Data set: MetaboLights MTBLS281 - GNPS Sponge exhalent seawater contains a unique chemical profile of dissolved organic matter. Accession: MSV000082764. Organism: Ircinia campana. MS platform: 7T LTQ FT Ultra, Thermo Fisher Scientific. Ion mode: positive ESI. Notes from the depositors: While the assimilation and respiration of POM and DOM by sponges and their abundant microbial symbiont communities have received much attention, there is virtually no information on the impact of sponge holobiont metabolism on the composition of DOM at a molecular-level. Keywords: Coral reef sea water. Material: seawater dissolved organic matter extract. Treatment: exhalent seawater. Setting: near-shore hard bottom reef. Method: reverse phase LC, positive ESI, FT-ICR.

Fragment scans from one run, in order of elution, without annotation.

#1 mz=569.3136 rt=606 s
<peaks>
489.2772 | 5
505.2197 | 7
506.2190 | 6
507.2101 | 7
508.2509 | 6
523.2731 | 4
524.2891 | 7
525.2425 | 30
526.1586 | 7
533.0346 | 16
534.1617 | 10
537.1998 | 9
538.3406 | 5
550.3674 | 20
551.1907 | 100
552.1588 | 30
559.7513 | 6
</peaks>

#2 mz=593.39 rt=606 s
<peaks>
309.1938 | 5
503.2627 | 5
531.1868 | 4
547.1735 | 100
548.1885 | 53
549.2545 | 8
557.0538 | 10
575.1213 | 49
576.1465 | 19
</peaks>

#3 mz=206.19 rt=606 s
<peaks>
135.0154 | 4
147.1629 | 5
150.0731 | 11
160.1618 | 5
162.9543 | 12
164.1468 | 49
176.2085 | 11
177.1745 | 4
178.1331 | 13
188.0059 | 63
188.9982 | 6
191.0631 | 100
</peaks>

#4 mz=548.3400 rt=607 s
<peaks>
177.1079 | 15
221.0859 | 4
221.8735 | 5
265.1269 | 9
266.3237 | 4
283.1544 | 4
309.1510 | 13
353.1533 | 9
371.3942 | 4
459.0539 | 11
460.2754 | 10
485.1987 | 5
486.2915 | 6
502.0671 | 10
503.2013 | 23
504.1830 | 29
505.2686 | 5
512.1970 | 12
513.0470 | 11
517.4763 | 4
529.1235 | 12
530.1480 | 100
530.9754 | 47
539.4050 | 8
</peaks>

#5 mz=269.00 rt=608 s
<peaks>
94.9176 | 5
123.0342 | 7
140.9851 | 100
180.0867 | 22
181.1797 | 4
187.1020 | 4
193.1056 | 7
206.1340 | 4
209.1227 | 6
210.1404 | 10
220.9890 | 6
223.1215 | 7
225.0885 | 12
233.0873 | 8
241.0521 | 7
250.1483 | 29
251.1046 | 76
252.0439 | 4
</peaks>

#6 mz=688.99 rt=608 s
<peaks>
344.2126 | 6
446.2443 | 4
519.1763 | 6
546.3179 | 5
608.2717 | 6
608.9735 | 5
614.4902 | 5
625.5311 | 6
627.3110 | 10
635.1137 | 6
644.2518 | 27
645.1260 | 26
651.9860 | 9
652.5414 | 8
653.1883 | 34
656.3993 | 7
669.7078 | 8
670.2389 | 100
671.1500 | 95
672.6920 | 6
679.0349 | 15
679.6688 | 10
</peaks>

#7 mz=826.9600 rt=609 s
<peaks>
545.2845 | 5
560.4692 | 6
598.7957 | 6
710.1989 | 4
728.3815 | 9
747.3395 | 4
755.3348 | 5
763.8030 | 7
765.3118 | 6
780.2683 | 7
781.3309 | 8
782.2242 | 22
783.4443 | 9
790.2712 | 9
794.8816 | 12
795.7228 | 6
804.8747 | 6
807.7780 | 10
808.3484 | 100
809.0471 | 45
809.6215 | 17
815.0585 | 9
817.2844 | 4
</peaks>

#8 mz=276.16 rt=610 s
<peaks>
116.9772 | 4
160.8623 | 4
206.0432 | 4
216.1303 | 8
217.1792 | 5
218.1245 | 5
230.1996 | 15
231.1527 | 5
232.1683 | 10
234.1437 | 51
248.2628 | 5
258.1041 | 100
259.0718 | 13
</peaks>

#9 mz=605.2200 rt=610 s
<peaks>
377.9138 | 4
477.4062 | 5
517.0828 | 5
531.3950 | 5
532.5521 | 6
543.1780 | 11
544.0376 | 5
559.0849 | 8
560.1765 | 15
561.2161 | 25
562.2490 | 6
568.7747 | 14
569.4210 | 4
570.1301 | 6
573.2126 | 6
577.6002 | 5
586.3231 | 31
587.1898 | 100
588.2444 | 25
</peaks>

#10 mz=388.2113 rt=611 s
<peaks>
131.0141 | 6
143.0268 | 9
159.1512 | 17
162.1213 | 5
181.1367 | 10
183.0650 | 9
190.1524 | 30
197.1091 | 8
207.1761 | 10
225.1444 | 8
242.1408 | 5
258.0725 | 41
271.0940 | 55
289.1250 | 5
324.1909 | 5
326.2144 | 9
342.2030 | 12
344.2224 | 100
346.3679 | 11
352.1994 | 5
360.2238 | 16
370.1825 | 62
371.0529 | 16
</peaks>

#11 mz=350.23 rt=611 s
<peaks>
260.2810 | 6
286.0439 | 4
288.1306 | 5
290.1862 | 6
304.1983 | 17
306.0002 | 10
314.1190 | 9
317.9546 | 4
322.1841 | 5
332.0839 | 100
332.9678 | 25
341.0989 | 5
</peaks>

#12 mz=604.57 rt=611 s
<peaks>
516.0857 | 4
533.0892 | 4
542.1563 | 15
543.1804 | 6
550.1630 | 5
551.0951 | 9
558.2248 | 9
560.3208 | 21
561.2458 | 10
564.5479 | 6
568.2892 | 12
569.1804 | 19
572.9714 | 7
577.6742 | 4
582.6008 | 4
586.1872 | 100
587.1811 | 80
588.2706 | 7
594.6305 | 6
595.2111 | 8
</peaks>

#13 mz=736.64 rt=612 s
<peaks>
339.7590 | 4
518.3445 | 4
630.2672 | 4
635.0328 | 5
656.2570 | 18
668.4509 | 4
674.0400 | 12
675.0883 | 4
682.2256 | 5
691.2661 | 6
692.1713 | 23
693.2704 | 10
697.0458 | 4
700.1573 | 20
701.1287 | 9
704.3381 | 10
714.3138 | 6
718.1227 | 100
718.9265 | 33
719.6458 | 13
727.4482 | 5
</peaks>

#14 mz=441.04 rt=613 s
<peaks>
378.1074 | 8
379.1214 | 6
380.1942 | 7
381.9865 | 7
394.1041 | 8
395.1276 | 11
396.1764 | 12
397.0749 | 9
404.1848 | 9
405.1186 | 18
409.0792 | 5
422.1636 | 57
423.1180 | 100
424.1770 | 14
</peaks>

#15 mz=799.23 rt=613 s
<peaks>
456.9169 | 4
481.1639 | 13
516.1652 | 4
531.1974 | 4
587.6047 | 7
632.1091 | 8
664.3246 | 5
682.9113 | 4
683.5085 | 7
684.2696 | 6
710.7977 | 8
714.0405 | 5
716.8969 | 4
719.0225 | 6
719.5240 | 6
737.1906 | 5
739.5291 | 5
744.8829 | 10
752.7310 | 4
754.4459 | 5
755.2778 | 18
755.8353 | 7
762.5598 | 4
763.1927 | 12
764.1557 | 8
767.3770 | 5
768.5525 | 15
780.2723 | 20
781.2097 | 100
782.0293 | 11
786.3036 | 4
</peaks>

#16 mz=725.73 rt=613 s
<peaks>
661.0037 | 5
663.0015 | 9
663.6849 | 6
680.2986 | 6
681.3080 | 16
682.1292 | 8
689.2277 | 15
690.0704 | 9
704.3777 | 6
707.1696 | 100
708.1394 | 48
709.7083 | 4
717.1788 | 5
</peaks>

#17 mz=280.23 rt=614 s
<peaks>
130.1100 | 100
150.9707 | 37
234.1491 | 5
262.1358 | 27
263.1629 | 5
</peaks>

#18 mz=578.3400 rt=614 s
<peaks>
516.0476 | 5
532.2622 | 6
534.2590 | 12
542.0598 | 10
543.1254 | 19
560.1011 | 63
561.0730 | 100
568.9998 | 5
</peaks>

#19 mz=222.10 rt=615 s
<peaks>
87.9287 | 11
116.0657 | 8
129.9699 | 19
147.9032 | 45
151.9957 | 4
178.0751 | 4
180.1455 | 6
203.0622 | 10
204.0830 | 100
205.1275 | 6
</peaks>

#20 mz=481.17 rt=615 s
<peaks>
347.9105 | 5
402.9898 | 4
417.2069 | 7
418.1741 | 7
419.1105 | 5
420.1478 | 7
434.1860 | 6
435.1455 | 8
436.2132 | 11
437.1787 | 8
444.1533 | 9
445.1330 | 21
448.2472 | 5
449.2332 | 4
462.1791 | 52
463.1523 | 100
464.0338 | 21
481.1680 | 5
</peaks>

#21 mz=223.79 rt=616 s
<peaks>
128.1247 | 13
130.1102 | 15
139.0002 | 6
147.9810 | 17
148.9382 | 17
150.0959 | 8
152.0214 | 5
161.1669 | 4
163.0074 | 34
164.0703 | 9
164.9759 | 15
165.9989 | 4
167.2130 | 6
177.0677 | 25
178.0077 | 10
179.2119 | 10
180.0498 | 10
181.0085 | 21
182.0338 | 6
182.8812 | 5
191.1812 | 10
192.0710 | 6
195.0435 | 17
196.0846 | 10
205.0275 | 100
206.0358 | 86
206.9458 | 8
</peaks>

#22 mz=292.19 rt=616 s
<peaks>
172.0258 | 26
178.1348 | 4
218.0861 | 4
232.1939 | 4
245.0536 | 12
246.1311 | 11
248.1528 | 7
250.0987 | 5
256.1338 | 100
257.1226 | 18
274.0365 | 78
275.1118 | 10
</peaks>

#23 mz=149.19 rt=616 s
<peaks>
66.9787 | 20
81.0264 | 38
87.0025 | 12
92.9610 | 9
93.9769 | 8
103.0418 | 6
104.1239 | 13
107.0317 | 26
108.1011 | 39
120.9470 | 99
128.0010 | 11
131.0083 | 100
</peaks>

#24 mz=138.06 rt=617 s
<peaks>
68.8994 | 5
93.0762 | 5
95.8869 | 70
96.9377 | 13
99.9036 | 6
110.0232 | 31
119.9745 | 100
120.9862 | 16
122.8744 | 8
</peaks>

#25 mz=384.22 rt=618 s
<peaks>
338.0993 | 11
340.1092 | 15
348.3789 | 7
349.0828 | 9
356.3098 | 4
366.1848 | 66
367.0662 | 100
</peaks>

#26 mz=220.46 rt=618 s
<peaks>
150.1025 | 6
159.9404 | 5
161.0015 | 5
174.1246 | 10
176.0869 | 11
177.0449 | 7
178.1069 | 15
179.1220 | 6
192.2012 | 5
193.1161 | 15
202.0176 | 100
202.9344 | 78
205.0768 | 5
</peaks>

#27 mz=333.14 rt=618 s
<peaks>
271.2253 | 16
273.2018 | 15
287.0561 | 14
289.0313 | 17
290.2159 | 5
296.9694 | 8
305.2098 | 5
314.1683 | 6
315.0478 | 100
316.0848 | 15
323.9470 | 5
</peaks>

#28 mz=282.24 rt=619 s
<peaks>
152.0466 | 13
173.1845 | 4
236.1357 | 17
237.2204 | 5
238.1201 | 7
246.2363 | 6
254.1013 | 5
264.2068 | 100
265.0716 | 12
</peaks>

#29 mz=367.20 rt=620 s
<peaks>
307.9773 | 15
320.2598 | 9
321.1384 | 18
322.0483 | 7
323.1045 | 9
331.0761 | 12
339.1661 | 5
348.2513 | 39
349.0581 | 100
350.1324 | 18
</peaks>

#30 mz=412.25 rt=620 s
<peaks>
349.1203 | 21
350.2563 | 5
352.1823 | 7
359.1304 | 4
366.1382 | 12
367.1569 | 16
368.0781 | 13
369.2166 | 6
376.1655 | 9
377.1323 | 10
380.0573 | 5
394.2176 | 100
395.1548 | 27
</peaks>
